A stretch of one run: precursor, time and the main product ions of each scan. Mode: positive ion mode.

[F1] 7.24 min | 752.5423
strong (>30%): 752.543
weak (<5%): 749.526

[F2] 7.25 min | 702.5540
strong (>30%): 133.089 177.117 89.062 702.554
medium (5-30%): 685.530 221.144 85.104 686.532 113.136 134.092 503.318 315.297 117.094 127.151 99.121 183.216 271.270 265.171

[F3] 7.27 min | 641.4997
strong (>30%): 133.089 89.062 177.117
medium (5-30%): 639.423 85.104 221.144 113.135 134.093 127.151 71.088 111.120
weak (<5%): 261.230 131.073 117.095 340.230 641.497 459.293 175.098

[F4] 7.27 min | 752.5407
strong (>30%): 751.537 752.541

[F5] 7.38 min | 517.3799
strong (>30%): 517.381
weak (<5%): 133.088 89.062 515.372 177.116 362.240 515.331 459.312

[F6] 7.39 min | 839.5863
strong (>30%): 839.586
weak (<5%): 133.088 177.116 89.062 836.638 835.636

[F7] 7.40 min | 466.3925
strong (>30%): 133.088 89.062 177.116
medium (5-30%): 85.104 283.183 71.088 239.152 134.093 333.198 151.099 296.200 195.127 127.151
weak (<5%): 111.119 113.135 90.065 431.248 99.119

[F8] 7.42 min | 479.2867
strong (>30%): 219.010 137.002
medium (5-30%): 191.014 200.999 237.021 293.085 220.013 275.073 349.148 133.088 193.066
weak (<5%): 89.061 147.023 155.013 109.008 283.181 173.002 175.019

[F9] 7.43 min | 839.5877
strong (>30%): 839.586
weak (<5%): 133.089 89.061 723.471 177.115 836.646

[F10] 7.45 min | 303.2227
strong (>30%): 89.025
medium (5-30%): 145.090 71.015 99.010
weak (<5%): 90.029 117.021 155.075

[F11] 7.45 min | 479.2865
strong (>30%): 219.009 137.002
medium (5-30%): 191.014 133.089 200.998 89.062 237.021 293.084 220.014 349.148 275.074 193.066 283.182
weak (<5%): 177.116 147.024 175.019 477.326 109.008

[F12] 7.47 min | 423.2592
strong (>30%): 180.993 152.998 162.983
medium (5-30%): 199.004 134.987
weak (<5%): 181.997 237.057

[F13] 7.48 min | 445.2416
strong (>30%): 443.344 445.242
medium (5-30%): 389.178 315.103 179.072 259.040 333.114
weak (<5%): 343.172 177.032 390.182 371.167 287.108

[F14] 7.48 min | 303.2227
strong (>30%): 89.026
medium (5-30%): 71.015 145.089
weak (<5%): 249.049 223.031 90.029 146.092 251.048 181.003 251.084 277.100 117.021 207.062 95.086

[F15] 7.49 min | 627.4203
strong (>30%): 325.206 624.046
medium (5-30%): 326.210 133.089 625.051 413.274 591.390 330.108 89.061 177.117 274.045 358.138 542.022 442.231
weak (<5%): 414.204 103.042 246.011 302.075

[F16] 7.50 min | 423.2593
strong (>30%): 180.993 152.998 162.982
medium (5-30%): 199.004 134.987
weak (<5%): 181.997 237.057

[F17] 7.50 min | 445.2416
strong (>30%): 443.344
medium (5-30%): 445.242 389.178 315.103 179.072 259.039 333.114
weak (<5%): 343.172 371.167

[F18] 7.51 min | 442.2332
strong (>30%): 389.178 315.103 179.072 259.039 333.114 180.994
medium (5-30%): 343.172 217.979 177.032 371.167 287.107 246.010 230.158 152.997 274.042 277.050 302.074 162.982

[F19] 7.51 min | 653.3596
strong (>30%): 330.106 302.074 274.043 358.138 386.170 442.234 414.202 184.077 246.010
medium (5-30%): 442.735 133.089 230.158 414.704 217.979 386.671 441.285 89.061 177.116

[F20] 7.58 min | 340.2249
strong (>30%): 340.226 163.079 105.036 251.085
medium (5-30%): 277.101 207.058 233.073 163.032 161.067 318.213 181.043 249.122 321.129 227.110 183.082 205.095 145.021 189.047

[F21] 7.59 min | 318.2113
strong (>30%): 318.212 149.062 251.084 150.065 277.102
medium (5-30%): 207.058 161.069 205.097 233.075 163.031 227.109 181.041 105.036 296.200 189.048 183.081 225.066
weak (<5%): 295.110

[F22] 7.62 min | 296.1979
strong (>30%): 296.196 251.084 207.058 161.068 183.080 233.074
medium (5-30%): 277.101 163.031 205.095 189.047 181.040 274.182 225.068 145.020 119.002 148.058 139.053 205.036

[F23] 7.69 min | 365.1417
strong (>30%): 365.142
medium (5-30%): 243.099 251.086 362.739 227.108 163.078 207.058
weak (<5%): 105.035 362.235

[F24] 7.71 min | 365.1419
strong (>30%): 365.142
medium (5-30%): 243.102
weak (<5%): 105.035 207.058 179.003

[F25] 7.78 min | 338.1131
strong (>30%): 338.114 177.009 98.976 158.999 159.120 95.088 116.987
medium (5-30%): 134.998 147.119 145.103 121.100 105.035 195.020 109.102 199.151 173.135 237.029 93.070

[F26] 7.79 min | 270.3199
strong (>30%): 270.319
medium (5-30%): 85.100 71.086 105.047

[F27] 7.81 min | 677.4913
strong (>30%): 677.491
medium (5-30%): 365.142 337.109
weak (<5%): 366.145 338.116 675.471 631.400 632.403

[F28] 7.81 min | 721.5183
strong (>30%): 721.519
weak (<5%): 719.494 133.085 89.059 718.485

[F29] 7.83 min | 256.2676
strong (>30%): 256.268
medium (5-30%): 88.078
weak (<5%): 126.046

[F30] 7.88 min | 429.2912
strong (>30%): 225.080 151.078 179.073 427.344 197.084
medium (5-30%): 125.098 207.068 226.083 125.061 135.083 180.075 127.040 169.087 198.086
weak (<5%): 133.067 165.059 109.031 153.095

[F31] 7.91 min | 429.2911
strong (>30%): 427.345
medium (5-30%): 225.079 151.078 197.084 179.074 125.097
weak (<5%): 207.068 427.255 135.082 226.082 125.062 169.088 107.087 147.121 152.080 153.095 105.034

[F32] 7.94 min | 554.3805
strong (>30%): 554.380
weak (<5%): 551.382 551.873 89.061 133.088 327.207 552.377 117.092 505.334 445.280 177.114 551.644 313.208 447.303 347.176 149.063 389.248 448.301

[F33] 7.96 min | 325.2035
strong (>30%): 325.203 186.224
medium (5-30%): 107.087 95.089 205.095 79.053

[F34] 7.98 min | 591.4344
strong (>30%): 411.368 412.372
medium (5-30%): 589.437
weak (<5%): 413.376 429.379 591.438

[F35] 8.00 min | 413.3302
strong (>30%): 413.330
medium (5-30%): 411.368
weak (<5%): 393.361 411.321 135.120 121.065 105.037 109.102 165.059 391.255

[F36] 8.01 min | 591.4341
strong (>30%): 411.368 412.371
medium (5-30%): 589.437 413.375
weak (<5%): 429.377

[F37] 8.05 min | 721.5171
strong (>30%): 721.517
medium (5-30%): 719.485 718.518
weak (<5%): 133.086 337.108 718.473 184.075 163.083 89.062 407.220 333.288

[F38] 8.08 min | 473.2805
strong (>30%): 471.336
medium (5-30%): 113.025 185.011 307.113 411.333 203.022
weak (<5%): 159.030 157.016 231.017 169.089 261.115 139.006 213.081 251.053 259.084 89.022 413.325 213.009

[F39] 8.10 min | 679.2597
strong (>30%): 365.141 337.108
medium (5-30%): 366.144 338.112 677.489
weak (<5%): 367.146

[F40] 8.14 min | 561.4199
strong (>30%): 559.391
medium (5-30%): 117.092 87.047 175.134 99.082 108.088 157.124 307.271
weak (<5%): 233.176 115.077 517.353 367.277 325.200 137.109 559.284

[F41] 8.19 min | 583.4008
strong (>30%): 583.401
weak (<5%): 117.092 580.395 389.255 505.347 581.399 447.298 175.137 580.892 558.028 313.200 563.392 483.371 157.106 295.080 331.211 233.176 277.073

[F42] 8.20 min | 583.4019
strong (>30%): 583.401
weak (<5%): 262.999 117.093 447.300 389.257 563.380 580.390 264.002 323.081 581.424 180.991 580.886 581.377 564.383 175.130 236.008 313.201 558.015

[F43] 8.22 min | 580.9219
strong (>30%): 262.998 180.992 235.003
medium (5-30%): 244.988 319.063 199.003 264.002 237.055 219.008 162.981 216.992 449.199 393.136 152.997 375.125
weak (<5%): 291.066 281.009 337.072

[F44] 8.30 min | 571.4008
strong (>30%): 115.077 569.407
medium (5-30%): 337.107 387.242 383.208 365.138 569.341 329.196 261.113 445.287 388.245 117.093 311.194 568.428 116.078 309.065 175.026 129.019

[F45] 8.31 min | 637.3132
strong (>30%): 581.250 393.092 637.314 525.187 582.254
medium (5-30%): 337.027 526.190 147.119 469.124 394.093 583.256
weak (<5%): 239.050 325.202 338.030 337.108 189.166

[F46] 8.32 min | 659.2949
strong (>30%): 659.295
medium (5-30%): 657.463
weak (<5%): 583.257 601.318 639.327 656.465 657.534

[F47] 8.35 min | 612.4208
strong (>30%): 612.422
medium (5-30%): 315.100
weak (<5%): 180.992 609.415 269.138 117.092 561.250 179.069 609.922 283.266 175.135 99.010 389.178 259.038 117.019 447.293 167.071 133.089

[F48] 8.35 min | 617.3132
strong (>30%): 617.313 540.011
medium (5-30%): 315.100 477.995 558.027 269.139 475.998 455.993 259.040 393.975 179.070 561.251 389.177 413.981 543.241 331.096 415.976 487.175

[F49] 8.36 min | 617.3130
strong (>30%): 617.314 540.012 315.101 477.994
medium (5-30%): 558.020 269.139 393.975 476.000 455.992 179.070 259.038 561.248 389.175 415.979 413.982 331.957 331.096 275.033

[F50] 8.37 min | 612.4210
strong (>30%): 612.422
weak (<5%): 180.992 315.101 117.092 609.336 269.140 283.265 99.008 389.255 609.415 259.036 561.255 209.058 179.071 417.241 199.004 447.300 409.131

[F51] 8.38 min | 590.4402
strong (>30%): 587.420 588.423 397.225 379.213 117.093
medium (5-30%): 175.135 209.060 533.256 143.035 180.991 108.087 157.124 233.175 99.082 323.152 115.077 233.094 227.096

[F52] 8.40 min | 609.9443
strong (>30%): 117.093 180.991 389.259 175.135 447.297 505.341 283.266 331.211
medium (5-30%): 215.131 157.105 313.208 233.179 186.129 209.059 99.010 608.418 417.244 563.374

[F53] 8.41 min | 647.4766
strong (>30%): 337.109 647.476
medium (5-30%): 338.113
weak (<5%): 645.348 645.431

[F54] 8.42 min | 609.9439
strong (>30%): 117.092 175.135 115.077 389.254 447.299 180.993 563.377 331.214 233.177 607.418 606.904 157.104 505.338 186.125 313.204 606.400
medium (5-30%): 157.123 371.244

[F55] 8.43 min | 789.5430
strong (>30%): 789.543
medium (5-30%): 184.075
weak (<5%): 310.287 309.281 551.323 786.606 445.241 311.287 337.110 365.142 185.079 475.321 787.954 605.555 787.443 133.086 552.323 787.618

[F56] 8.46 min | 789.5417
strong (>30%): 789.543 184.076
weak (<5%): 309.284 310.287 445.233 185.077 786.603 551.328 787.476 787.545 365.140 787.603 337.106 338.113 475.327 311.286 133.087 786.538

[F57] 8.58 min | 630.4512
strong (>30%): 117.092 175.134 447.298 389.254 505.339
medium (5-30%): 621.427 627.439 157.121 313.200 331.215 563.379 115.077 233.178 429.287 390.259 448.298 255.157 371.247

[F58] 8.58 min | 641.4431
strong (>30%): 641.444
medium (5-30%): 325.200
weak (<5%): 337.109 117.093 447.297 175.134 389.254 233.175 639.445 326.209 297.280 563.387 639.409 621.425 313.204 186.124 255.161 505.344

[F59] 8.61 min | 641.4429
strong (>30%): 641.443
weak (<5%): 325.203 337.108 117.091 389.251 447.299 175.136 563.382 621.425 505.340 297.282 186.126 157.105 313.202 233.177 338.115 326.206 331.210

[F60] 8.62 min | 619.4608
strong (>30%): 540.012 477.994 558.022
medium (5-30%): 475.998 455.993 393.974 415.976 413.981 541.014 351.963 331.957
weak (<5%): 289.946 457.991 117.091 353.958 175.135 395.970 108.088

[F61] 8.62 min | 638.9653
strong (>30%): 117.093 325.202 337.108 175.136 447.300 389.253 563.384 505.337 157.106 621.424 233.178
medium (5-30%): 331.213 297.280 313.201 186.127 371.244 338.112 637.405

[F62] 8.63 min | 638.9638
strong (>30%): 117.092 325.201 175.135 337.108 389.254 447.299 505.340 621.421 233.177 313.203 157.106 115.076 563.379 331.210
medium (5-30%): 99.081 326.207 157.123 622.428

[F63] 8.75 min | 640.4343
strong (>30%): 640.433
medium (5-30%): 337.110 325.202 115.076
weak (<5%): 338.111 326.202 563.378 387.238 305.158 590.886 133.087 637.428 156.096 621.419 445.276 590.390 157.107 185.115

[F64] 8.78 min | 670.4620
strong (>30%): 670.464
weak (<5%): 175.134 117.090 447.298 389.257 505.340 325.197 365.138 186.125 667.518 313.202 621.423 233.177 563.390 331.212 667.465 668.513 337.107

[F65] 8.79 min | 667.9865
strong (>30%): 175.134 117.092 233.176 389.254 447.299 186.125 505.339 157.123 325.202 99.082 365.137 331.215
medium (5-30%): 255.161 665.427 157.105 563.385 313.205 291.221

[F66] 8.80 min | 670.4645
strong (>30%): 670.464
weak (<5%): 117.092 175.135 447.299 505.340 389.252 233.176 621.424 563.380 313.202 365.137 186.128 667.534 325.200 157.106 331.215 564.385 371.249

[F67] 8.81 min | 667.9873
strong (>30%): 117.093 175.134 447.297 233.179 389.258 365.141 505.340
medium (5-30%): 157.122 621.427 186.126 563.384 157.107 313.203 448.302 325.204 331.212 371.245 665.491

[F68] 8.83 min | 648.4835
strong (>30%): 337.109
medium (5-30%): 338.112 117.092 175.135 87.046 108.088
weak (<5%): 157.124 115.077 645.498 137.109 99.082 233.177 278.994

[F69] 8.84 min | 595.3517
strong (>30%): 595.352
medium (5-30%): 539.291 593.336
weak (<5%): 465.216 537.269 199.136 540.291 593.417 593.288 592.417 519.257 541.290 337.109 261.134 283.156 133.085 493.298 593.512

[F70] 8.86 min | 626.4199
strong (>30%): 623.038
medium (5-30%): 624.040 626.419 541.016
weak (<5%): 559.026 622.036 479.000 477.995 540.013

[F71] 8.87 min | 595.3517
strong (>30%): 593.339 595.350 537.272
medium (5-30%): 199.134 538.283 463.205 539.288 481.211
weak (<5%): 593.269 261.136 465.207 592.438 593.517 279.237 337.114

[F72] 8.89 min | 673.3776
strong (>30%): 670.463 670.964 671.466
medium (5-30%): 669.959 673.376 407.209
weak (<5%): 669.457 365.139

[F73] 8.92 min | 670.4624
strong (>30%): 670.461
medium (5-30%): 115.076
weak (<5%): 387.239 365.138 325.201 459.331 667.447 117.092 173.122 447.296 197.007 215.021 563.387 311.187 389.254 233.031 407.210 621.428

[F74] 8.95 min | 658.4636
strong (>30%): 115.076 655.442 655.946
medium (5-30%): 445.279 387.239 656.438 503.325 311.186 117.093 173.118 157.124 175.134 561.377 389.256 388.243 329.196 231.162 369.234

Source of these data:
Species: Homo sapiens
Mass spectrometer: maXis
Preparation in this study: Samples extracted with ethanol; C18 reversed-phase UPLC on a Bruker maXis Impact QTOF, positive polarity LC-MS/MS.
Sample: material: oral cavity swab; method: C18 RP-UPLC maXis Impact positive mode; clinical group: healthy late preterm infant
